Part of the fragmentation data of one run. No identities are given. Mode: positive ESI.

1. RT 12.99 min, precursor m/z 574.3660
```text
peak 112.898 929
peak 149.137 999
peak 192.018 558
peak 231.057 418
peak 284.853 418
peak 379.248 418
peak 386.352 604
peak 389.336 581
peak 408.292 441
peak 409.224 464
peak 462.905 418
peak 468.988 558
peak 489.227 581
peak 489.324 511
peak 533.018 441
peak 538.925 535
peak 558.728 488
peak 565.076 418
```

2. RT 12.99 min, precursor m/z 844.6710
```text
peak 121.097 56
peak 133.080 41
peak 177.106 49
peak 177.118 119
peak 265.173 60
peak 319.215 43
peak 327.211 43
peak 415.265 62
peak 445.343 51
peak 541.883 39
peak 547.457 54
peak 623.955 41
peak 668.553 41
peak 681.857 39
peak 691.906 43
peak 762.395 39
peak 777.575 41
peak 799.595 49
peak 800.649 113
peak 822.025 130
peak 827.825 41
peak 844.677 999
```

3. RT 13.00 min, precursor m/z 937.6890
```text
peak 143.073 412
peak 163.139 391
peak 370.377 434
peak 449.174 391
peak 575.473 434
peak 579.897 521
peak 596.227 456
peak 630.294 717
peak 713.378 717
peak 753.472 412
peak 852.962 521
peak 855.343 434
peak 896.501 456
peak 896.542 412
peak 897.666 608
peak 897.695 434
peak 905.130 999
```

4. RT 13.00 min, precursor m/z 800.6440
```text
peak 85.108 530
peak 89.060 222
peak 133.093 222
peak 134.082 222
peak 161.125 395
peak 169.197 419
peak 175.138 247
peak 177.115 296
peak 181.099 222
peak 231.163 407
peak 281.024 284
peak 311.191 222
peak 341.326 247
peak 419.253 247
peak 441.282 370
peak 477.842 284
peak 664.929 308
peak 727.530 247
peak 756.582 999
peak 764.397 247
peak 771.550 407
peak 786.100 308
```

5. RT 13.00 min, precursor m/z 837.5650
```text
peak 133.085 26
peak 358.058 22
peak 430.091 22
peak 444.984 29
peak 462.929 30
peak 505.310 24
peak 571.417 22
peak 592.071 27
peak 600.327 27
peak 637.424 30
peak 664.462 24
peak 700.450 28
peak 748.425 24
peak 779.561 22
peak 820.558 30
peak 821.908 26
peak 835.343 24
peak 837.569 999
```

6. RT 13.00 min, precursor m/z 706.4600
```text
peak 104.107 59
peak 252.907 89
peak 265.188 68
peak 269.031 71
peak 281.254 186
peak 301.217 53
peak 401.893 56
peak 404.106 59
peak 503.326 80
peak 591.862 171
peak 614.408 59
peak 621.359 62
peak 635.538 92
peak 639.327 74
peak 663.445 106
peak 666.328 59
peak 667.408 59
peak 670.690 115
peak 672.586 68
peak 692.931 100
peak 702.946 62
peak 706.471 999
```

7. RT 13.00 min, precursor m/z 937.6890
```text
peak 117.090 618
peak 175.135 571
peak 260.155 523
peak 261.168 452
peak 301.200 999
peak 407.262 880
peak 454.558 547
peak 476.144 452
peak 606.822 500
peak 621.492 643
peak 622.741 500
peak 665.542 428
peak 709.396 476
peak 730.555 476
peak 769.137 928
peak 770.934 500
peak 822.626 809
peak 825.025 975
peak 848.437 595
peak 848.548 452
peak 892.471 571
peak 921.028 500
```

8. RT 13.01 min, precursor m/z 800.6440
```text
peak 125.135 54
peak 173.111 40
peak 177.103 36
peak 177.120 102
peak 191.105 117
peak 221.134 66
peak 306.203 62
peak 309.193 42
peak 323.207 38
peak 339.239 78
peak 341.340 90
peak 342.340 88
peak 385.364 88
peak 503.316 60
peak 519.367 50
peak 529.281 40
peak 565.398 40
peak 721.975 40
peak 755.592 80
peak 756.594 50
peak 768.374 36
peak 800.636 999
```

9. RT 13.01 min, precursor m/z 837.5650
```text
peak 149.029 48
peak 177.111 42
peak 197.183 42
peak 249.089 125
peak 283.052 44
peak 381.129 57
peak 487.019 44
peak 494.333 46
peak 500.327 40
peak 536.646 53
peak 552.223 40
peak 617.529 53
peak 730.559 44
peak 770.335 44
peak 791.576 42
peak 792.558 53
peak 797.046 44
peak 821.938 40
peak 837.563 999
```

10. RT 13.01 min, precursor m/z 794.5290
```text
peak 127.071 24
peak 175.127 15
peak 188.087 15
peak 260.209 21
peak 285.092 20
peak 310.858 16
peak 362.918 17
peak 418.299 16
peak 470.940 26
peak 594.994 20
peak 677.558 16
peak 679.477 27
peak 688.144 16
peak 711.779 17
peak 722.482 16
peak 737.619 17
peak 749.178 35
peak 766.592 31
peak 782.123 17
peak 794.535 999
```

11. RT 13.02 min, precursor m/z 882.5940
```text
peak 207.107 47
peak 223.062 58
peak 373.061 49
peak 474.079 44
peak 501.909 42
peak 549.489 40
peak 554.379 40
peak 615.705 55
peak 680.931 44
peak 778.506 44
peak 787.185 51
peak 798.535 104
peak 840.489 47
peak 865.905 40
peak 873.492 44
peak 882.588 999
```

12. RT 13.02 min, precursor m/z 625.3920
```text
peak 87.051 999
peak 164.916 666
peak 186.119 500
peak 271.204 860
peak 297.182 611
peak 337.958 500
peak 346.198 777
peak 399.482 749
peak 400.155 583
peak 411.266 527
peak 431.438 666
peak 494.398 500
peak 514.345 583
peak 540.371 638
peak 541.386 555
peak 558.236 749
peak 568.385 527
peak 608.407 500
```

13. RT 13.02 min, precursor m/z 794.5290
```text
peak 263.238 15
peak 442.760 12
peak 473.966 11
peak 526.949 12
peak 537.008 18
peak 538.332 15
peak 612.780 17
peak 710.141 13
peak 712.195 15
peak 749.987 18
peak 758.467 17
peak 758.530 12
peak 794.532 999
```

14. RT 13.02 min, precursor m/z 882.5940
```text
peak 175.022 48
peak 487.126 44
peak 521.824 39
peak 600.446 94
peak 696.533 184
peak 717.504 55
peak 851.083 39
peak 875.117 72
peak 882.584 999
```

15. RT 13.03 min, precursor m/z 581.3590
```text
peak 155.139 423
peak 238.155 610
peak 266.878 339
peak 267.267 407
peak 293.147 423
peak 307.146 373
peak 337.214 305
peak 340.350 373
peak 349.193 999
peak 402.007 796
peak 414.268 305
peak 461.477 389
peak 543.357 423
peak 553.307 610
peak 554.330 796
peak 554.377 423
peak 559.380 339
peak 563.512 373
```

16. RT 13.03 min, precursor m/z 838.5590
```text
peak 157.058 734
peak 336.291 558
peak 357.060 529
peak 377.408 881
peak 429.413 705
peak 465.255 999
peak 561.396 529
peak 788.575 558
peak 792.473 617
peak 797.419 734
peak 821.648 529
```

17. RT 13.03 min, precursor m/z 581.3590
```text
peak 73.066 118
peak 189.123 168
peak 254.048 150
peak 263.144 163
peak 305.173 104
peak 338.194 100
peak 343.194 109
peak 350.088 91
peak 423.386 172
peak 455.397 113
peak 467.103 123
peak 471.439 91
peak 476.014 145
peak 479.758 136
peak 485.302 113
peak 489.869 95
peak 519.130 172
peak 540.367 109
peak 545.356 104
peak 555.317 145
peak 563.370 136
peak 581.363 999
```

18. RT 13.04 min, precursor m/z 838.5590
```text
peak 217.080 34
peak 269.138 32
peak 271.122 29
peak 309.070 32
peak 325.254 50
peak 357.064 32
peak 396.311 29
peak 433.083 32
peak 483.097 32
peak 489.185 40
peak 549.512 79
peak 583.313 129
peak 590.523 34
peak 651.532 34
peak 737.553 29
peak 800.183 37
peak 838.562 999
```

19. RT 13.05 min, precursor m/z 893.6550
```text
peak 134.058 53
peak 189.049 42
peak 205.142 36
peak 244.166 63
peak 271.262 33
peak 389.750 44
peak 396.124 44
peak 442.294 36
peak 447.308 74
peak 451.341 36
peak 620.579 33
peak 625.664 44
peak 647.902 38
peak 848.609 53
peak 852.983 71
peak 877.105 40
peak 888.254 34
peak 893.651 999
```

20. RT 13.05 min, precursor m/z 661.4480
```text
peak 137.026 768
peak 174.119 512
peak 177.113 487
peak 234.855 512
peak 247.783 615
peak 273.158 512
peak 396.229 461
peak 409.269 615
peak 427.263 640
peak 461.199 563
peak 483.313 666
peak 489.395 819
peak 495.288 512
peak 551.346 538
peak 553.291 948
peak 576.264 512
peak 599.488 615
peak 626.550 871
peak 628.897 999
peak 633.932 896
peak 647.427 487
```

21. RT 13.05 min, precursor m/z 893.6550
```text
peak 186.125 28
peak 244.163 29
peak 259.164 27
peak 283.215 24
peak 323.136 24
peak 397.271 35
peak 531.427 27
peak 581.233 23
peak 615.501 22
peak 621.404 41
peak 689.497 22
peak 735.473 21
peak 770.907 45
peak 773.052 23
peak 857.383 28
peak 860.582 22
peak 877.655 33
peak 884.913 38
peak 893.663 999
```

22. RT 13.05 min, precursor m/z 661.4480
```text
peak 89.063 488
peak 190.050 488
peak 233.016 621
peak 250.901 400
peak 311.139 422
peak 358.210 444
peak 396.250 444
peak 475.406 533
peak 487.965 555
peak 551.322 444
peak 573.489 577
peak 591.403 400
peak 601.454 643
peak 605.407 555
peak 617.095 599
peak 619.546 999
peak 643.551 533
peak 644.294 533
peak 648.356 666
```

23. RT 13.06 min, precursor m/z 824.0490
```text
peak 117.083 27
peak 117.098 30
peak 123.084 56
peak 277.252 27
peak 469.329 41
peak 503.303 30
peak 508.379 32
peak 509.037 32
peak 586.722 27
peak 601.429 61
peak 664.086 64
peak 682.250 30
peak 684.378 38
peak 686.496 36
peak 693.329 27
peak 715.539 36
peak 824.055 999
```

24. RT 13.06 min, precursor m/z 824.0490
```text
peak 139.075 27
peak 198.979 23
peak 221.137 22
peak 261.210 22
peak 261.223 23
peak 408.187 28
peak 426.850 27
peak 465.807 21
peak 490.315 27
peak 495.368 28
peak 507.364 21
peak 621.273 27
peak 744.784 22
peak 782.290 22
peak 793.535 23
peak 824.051 999
```

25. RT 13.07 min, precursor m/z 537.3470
```text
peak 74.097 43
peak 100.115 61
peak 207.027 120
peak 207.040 368
peak 209.185 50
peak 223.057 398
peak 223.068 337
peak 223.078 102
peak 247.050 61
peak 281.052 999
peak 282.054 229
peak 282.291 63
peak 326.966 58
peak 341.016 89
peak 355.075 45
peak 381.278 45
peak 415.040 89
peak 449.334 73
peak 457.368 73
peak 494.337 54
peak 501.471 86
peak 537.348 500
```

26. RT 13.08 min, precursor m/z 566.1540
```text
peak 117.086 227
peak 194.086 999
peak 223.071 227
peak 227.061 409
peak 238.250 272
peak 248.245 216
peak 280.206 227
peak 281.059 284
peak 283.052 272
peak 316.207 318
peak 328.256 318
peak 335.220 204
peak 400.997 227
peak 463.409 250
peak 469.242 204
peak 505.426 307
peak 548.446 284
peak 559.397 579
```

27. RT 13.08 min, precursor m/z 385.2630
```text
peak 120.083 666
peak 151.053 832
peak 177.091 610
peak 181.096 999
peak 185.135 777
peak 192.109 722
peak 193.077 555
peak 217.099 500
peak 233.121 666
peak 253.957 500
peak 271.127 555
peak 286.262 749
peak 295.132 555
peak 307.200 749
peak 311.146 527
peak 345.235 583
peak 346.186 527
peak 385.259 610
```

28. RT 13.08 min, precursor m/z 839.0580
```text
peak 129.085 192
peak 204.159 146
peak 255.193 138
peak 282.049 154
peak 300.978 177
peak 382.344 999
peak 389.242 146
peak 389.372 330
peak 507.351 207
peak 530.274 138
peak 540.145 384
peak 551.462 169
peak 655.582 138
peak 730.447 138
peak 757.329 154
peak 793.649 207
peak 796.307 138
```

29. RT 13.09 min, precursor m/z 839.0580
```text
peak 157.121 38
peak 185.109 33
peak 187.136 73
peak 223.885 35
peak 388.247 98
peak 429.081 33
peak 561.460 35
peak 573.214 65
peak 621.470 35
peak 707.536 78
peak 777.619 33
peak 782.699 49
peak 800.429 38
peak 825.549 82
peak 839.060 999
```

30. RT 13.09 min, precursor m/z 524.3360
```text
peak 69.071 350
peak 76.049 367
peak 106.072 350
peak 149.060 437
peak 207.027 315
peak 223.057 350
peak 225.068 332
peak 239.148 315
peak 259.089 472
peak 281.043 367
peak 281.052 585
peak 283.039 315
peak 283.053 999
peak 283.174 402
peak 297.081 315
peak 331.076 402
peak 403.909 332
peak 419.034 315
peak 479.265 332
peak 506.599 367
```

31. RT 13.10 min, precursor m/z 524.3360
```text
peak 83.093 490
peak 165.926 377
peak 174.092 792
peak 178.155 566
peak 209.036 999
peak 225.062 980
peak 250.920 452
peak 282.053 603
peak 283.042 377
peak 283.056 377
peak 283.168 358
peak 457.323 358
peak 460.424 415
peak 462.158 396
peak 463.311 434
peak 463.408 358
peak 478.416 339
peak 495.395 471
peak 497.228 339
peak 497.246 452
peak 510.265 377
```

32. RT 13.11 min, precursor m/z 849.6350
```text
peak 111.078 49
peak 147.103 51
peak 179.120 68
peak 236.123 58
peak 244.164 56
peak 291.229 68
peak 397.396 51
peak 432.229 44
peak 531.423 46
peak 608.968 49
peak 638.773 44
peak 677.003 53
peak 790.407 53
peak 847.501 49
peak 849.627 999
```

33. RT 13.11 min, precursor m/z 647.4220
```text
peak 238.162 48
peak 252.992 52
peak 259.209 95
peak 287.131 136
peak 293.250 67
peak 294.134 45
peak 395.287 71
peak 403.165 45
peak 477.025 52
peak 548.852 43
peak 611.466 83
peak 619.403 57
peak 629.465 43
peak 647.431 999
```

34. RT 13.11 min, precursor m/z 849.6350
```text
peak 113.061 43
peak 188.098 50
peak 238.152 36
peak 255.158 46
peak 305.183 31
peak 354.725 31
peak 404.283 33
peak 415.322 36
peak 545.237 38
peak 555.779 84
peak 658.565 34
peak 670.443 39
peak 815.524 31
peak 817.046 51
peak 817.862 34
peak 822.535 65
peak 825.801 31
peak 833.191 45
peak 849.626 999
```

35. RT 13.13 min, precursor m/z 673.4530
```text
peak 117.087 358
peak 123.083 396
peak 133.085 377
peak 139.147 509
peak 207.098 358
peak 208.993 754
peak 294.245 339
peak 361.902 773
peak 394.330 999
peak 446.328 453
peak 461.282 434
peak 529.356 565
peak 627.455 528
peak 630.386 358
peak 655.551 377
peak 656.644 453
peak 673.450 339
```

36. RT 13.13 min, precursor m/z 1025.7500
```text
peak 176.139 869
peak 588.629 999
peak 610.154 782
peak 823.558 912
peak 829.523 825
peak 1008.720 782
```

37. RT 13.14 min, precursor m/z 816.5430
```text
peak 207.042 47
peak 245.225 28
peak 645.201 31
peak 675.402 51
peak 678.536 54
peak 734.182 34
peak 776.439 35
peak 776.975 35
peak 778.579 58
peak 793.715 28
peak 816.546 999
```

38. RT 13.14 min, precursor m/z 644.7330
```text
peak 133.083 634
peak 177.119 463
peak 357.180 439
peak 377.225 561
peak 417.388 487
peak 445.429 512
peak 473.334 439
peak 502.322 999
peak 511.307 463
peak 530.312 487
peak 531.366 658
peak 583.350 950
peak 587.448 463
peak 627.554 950
peak 628.484 487
peak 632.391 487
peak 632.467 439
```

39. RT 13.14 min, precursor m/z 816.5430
```text
peak 64.981 29
peak 101.054 29
peak 133.085 55
peak 177.138 44
peak 231.164 54
peak 291.072 36
peak 406.093 39
peak 442.341 41
peak 485.798 29
peak 588.422 70
peak 631.478 33
peak 711.683 29
peak 726.635 33
peak 744.565 42
peak 775.020 42
peak 777.224 41
peak 798.627 39
peak 816.541 999
```

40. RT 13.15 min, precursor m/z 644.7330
```text
peak 177.115 999
peak 221.134 344
peak 269.139 393
peak 281.186 295
peak 320.191 328
peak 327.203 475
peak 358.240 328
peak 390.311 328
peak 396.124 459
peak 413.194 295
peak 415.240 295
peak 445.317 295
peak 503.283 344
peak 560.282 311
peak 571.350 377
peak 583.386 295
peak 584.414 295
peak 587.495 393
peak 604.082 328
peak 605.390 491
peak 611.013 622
peak 626.346 344
```

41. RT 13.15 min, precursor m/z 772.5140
```text
peak 101.067 27
peak 183.139 30
peak 221.086 32
peak 222.082 24
peak 293.167 24
peak 392.221 46
peak 436.415 30
peak 446.981 60
peak 566.244 25
peak 594.990 29
peak 620.364 25
peak 656.624 25
peak 684.532 30
peak 691.972 22
peak 692.514 25
peak 704.532 31
peak 721.603 25
peak 732.468 76
peak 754.607 24
peak 772.522 999
```

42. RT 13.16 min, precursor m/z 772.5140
```text
peak 117.053 27
peak 157.121 63
peak 250.907 26
peak 323.270 27
peak 369.120 24
peak 422.011 43
peak 555.895 23
peak 603.163 23
peak 615.403 31
peak 619.351 49
peak 642.172 26
peak 709.578 48
peak 713.423 27
peak 766.756 30
peak 772.525 999
```

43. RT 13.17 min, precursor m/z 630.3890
```text
peak 89.066 551
peak 95.083 367
peak 201.162 367
peak 229.127 408
peak 260.167 530
peak 293.210 367
peak 327.204 489
peak 331.239 367
peak 345.106 367
peak 365.136 469
peak 378.310 428
peak 408.268 367
peak 415.312 551
peak 449.198 999
peak 488.435 367
peak 522.822 510
peak 528.463 367
peak 559.401 387
peak 585.423 367
peak 595.383 367
```

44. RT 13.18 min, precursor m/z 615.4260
```text
peak 59.049 399
peak 115.076 360
peak 126.055 999
peak 205.152 399
peak 255.205 380
peak 260.197 380
peak 267.081 420
peak 398.242 380
peak 403.251 479
peak 416.253 479
peak 419.819 380
peak 431.041 360
peak 447.083 360
peak 465.317 380
peak 479.877 579
peak 574.361 479
```

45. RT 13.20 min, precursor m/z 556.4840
```text
peak 95.093 999
peak 133.078 365
peak 133.087 769
peak 137.074 480
peak 178.110 346
peak 228.063 403
peak 248.090 442
peak 267.053 365
peak 279.097 346
peak 300.202 346
peak 301.133 403
peak 327.195 365
peak 327.223 500
peak 357.751 653
peak 475.948 384
peak 520.494 365
```

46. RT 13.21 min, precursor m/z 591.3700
```text
peak 111.078 368
peak 133.079 543
peak 149.142 999
peak 219.158 455
peak 281.220 315
peak 283.694 350
peak 288.245 543
peak 337.220 350
peak 407.198 386
peak 435.316 718
peak 458.967 420
peak 463.231 386
peak 471.460 315
peak 489.307 315
peak 507.430 315
peak 510.680 473
peak 574.219 333
```

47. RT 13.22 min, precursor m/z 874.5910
```text
peak 145.107 84
peak 175.130 52
peak 176.139 78
peak 227.197 58
peak 371.226 64
peak 409.253 52
peak 704.241 55
peak 706.417 70
peak 706.446 58
peak 712.474 64
peak 800.775 70
peak 807.410 55
peak 828.667 58
peak 857.516 76
peak 874.595 999
```

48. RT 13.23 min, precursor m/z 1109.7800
```text
peak 333.154 389
peak 405.305 339
peak 683.451 999
peak 774.831 406
peak 862.552 508
peak 933.791 406
peak 1063.507 610
peak 1094.224 322
peak 1097.537 389
```

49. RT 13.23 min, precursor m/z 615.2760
```text
peak 239.147 634
peak 241.207 301
peak 266.172 317
peak 293.125 460
peak 307.199 460
peak 335.942 301
peak 375.106 365
peak 403.191 285
peak 456.089 285
peak 527.330 999
peak 536.325 412
peak 547.387 285
peak 569.430 634
peak 615.275 317
```

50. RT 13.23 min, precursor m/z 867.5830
```text
peak 69.075 80
peak 175.126 123
peak 301.205 108
peak 389.114 74
peak 450.366 55
peak 608.940 89
peak 742.540 55
peak 784.106 61
peak 824.550 77
peak 827.120 58
peak 841.460 89
peak 854.260 58
peak 867.578 999
```

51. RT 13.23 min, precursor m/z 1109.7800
```text
peak 552.125 48
peak 601.696 114
peak 667.423 94
peak 767.744 42
peak 825.834 56
peak 880.016 42
peak 908.176 68
peak 928.288 38
peak 932.878 68
peak 970.223 52
peak 986.929 42
peak 1027.635 44
peak 1067.812 129
peak 1068.400 36
peak 1088.226 155
peak 1109.782 999
```

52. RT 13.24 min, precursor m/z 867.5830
```text
peak 133.102 39
peak 442.128 39
peak 520.277 39
peak 562.569 39
peak 566.494 43
peak 633.497 48
peak 688.441 52
peak 707.456 46
peak 710.219 50
peak 740.694 41
peak 743.014 46
peak 781.900 76
peak 802.567 154
peak 831.416 39
peak 849.036 41
peak 851.858 41
peak 867.582 999
```

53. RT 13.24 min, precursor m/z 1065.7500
```text
peak 501.931 509
peak 540.697 387
peak 690.817 367
peak 712.550 999
peak 759.563 449
peak 777.697 530
peak 832.258 367
peak 1052.641 428
```

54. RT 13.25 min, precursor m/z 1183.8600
```text
peak 333.163 461
peak 585.414 346
peak 1122.802 999
peak 1128.950 384
peak 1167.515 346
```

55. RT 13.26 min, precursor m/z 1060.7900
```text
peak 123.941 60
peak 227.194 62
peak 227.210 295
peak 238.197 82
peak 297.080 162
peak 309.196 91
peak 403.310 71
peak 559.568 51
peak 659.453 51
peak 664.201 51
peak 668.953 94
peak 697.284 57
peak 698.694 51
peak 1017.493 79
peak 1060.784 999
```

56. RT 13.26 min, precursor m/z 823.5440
```text
peak 117.084 31
peak 235.243 43
peak 333.341 31
peak 373.210 27
peak 405.778 37
peak 505.341 30
peak 565.533 27
peak 601.420 39
peak 645.249 30
peak 687.485 33
peak 724.576 30
peak 771.616 30
peak 783.083 27
peak 789.323 42
peak 792.113 27
peak 823.548 999
```

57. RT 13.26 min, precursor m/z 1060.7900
```text
peak 227.199 373
peak 353.271 62
peak 399.324 52
peak 546.269 44
peak 698.436 44
peak 774.512 41
peak 817.453 54
peak 834.827 81
peak 900.929 44
peak 1035.123 50
peak 1035.630 50
peak 1044.752 39
peak 1060.775 999
```

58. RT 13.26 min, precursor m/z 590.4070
```text
peak 131.082 465
peak 137.130 488
peak 217.143 465
peak 224.082 999
peak 250.150 418
peak 367.169 465
peak 368.097 511
peak 428.273 558
peak 433.319 558
peak 483.462 418
peak 550.314 418
peak 551.421 442
peak 566.630 534
peak 579.348 883
```

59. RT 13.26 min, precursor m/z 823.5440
```text
peak 104.072 29
peak 177.152 29
peak 223.097 39
peak 253.146 34
peak 266.882 41
peak 272.198 34
peak 280.200 54
peak 441.305 29
peak 441.341 34
peak 505.412 37
peak 518.368 37
peak 541.386 37
peak 561.499 32
peak 619.370 39
peak 732.450 29
peak 747.506 41
peak 748.604 32
peak 787.597 44
peak 791.540 45
peak 823.552 999
```

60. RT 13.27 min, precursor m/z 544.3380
```text
peak 107.964 187
peak 109.065 323
peak 127.071 510
peak 193.083 239
peak 219.211 218
peak 314.198 208
peak 401.125 187
peak 424.326 229
peak 457.340 229
peak 457.444 999
peak 463.146 208
peak 497.351 260
peak 499.456 208
peak 527.299 260
peak 527.423 187
peak 527.448 187
```

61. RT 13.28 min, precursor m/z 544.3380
```text
peak 110.079 295
peak 127.073 999
peak 160.096 639
peak 163.142 295
peak 174.125 737
peak 217.091 328
peak 287.130 426
peak 311.160 311
peak 330.390 295
peak 361.096 426
peak 373.203 311
peak 385.081 410
peak 456.414 311
peak 457.426 393
peak 487.395 328
peak 527.391 295
peak 530.662 836
```

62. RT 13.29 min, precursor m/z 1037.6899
```text
peak 272.180 107
peak 522.224 152
peak 527.200 112
peak 555.882 101
peak 883.548 118
peak 903.644 157
peak 996.915 101
peak 1000.920 118
peak 1015.644 478
peak 1037.705 999
```

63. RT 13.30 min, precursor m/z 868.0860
```text
peak 103.075 50
peak 250.054 46
peak 264.166 43
peak 281.933 78
peak 381.247 62
peak 493.187 43
peak 509.401 119
peak 620.571 80
peak 739.698 160
peak 754.964 105
peak 785.936 68
peak 806.648 64
peak 822.208 46
peak 822.782 169
peak 828.948 41
peak 833.604 41
peak 868.076 999
```

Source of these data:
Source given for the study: cover crops
Preparation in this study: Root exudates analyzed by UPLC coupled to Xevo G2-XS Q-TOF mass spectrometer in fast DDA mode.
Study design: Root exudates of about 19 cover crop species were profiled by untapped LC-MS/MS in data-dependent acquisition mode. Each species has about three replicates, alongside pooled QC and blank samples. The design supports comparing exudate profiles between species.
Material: root exudate
Study: CoverCrop RootExudates LCMS/MS DDA
Repository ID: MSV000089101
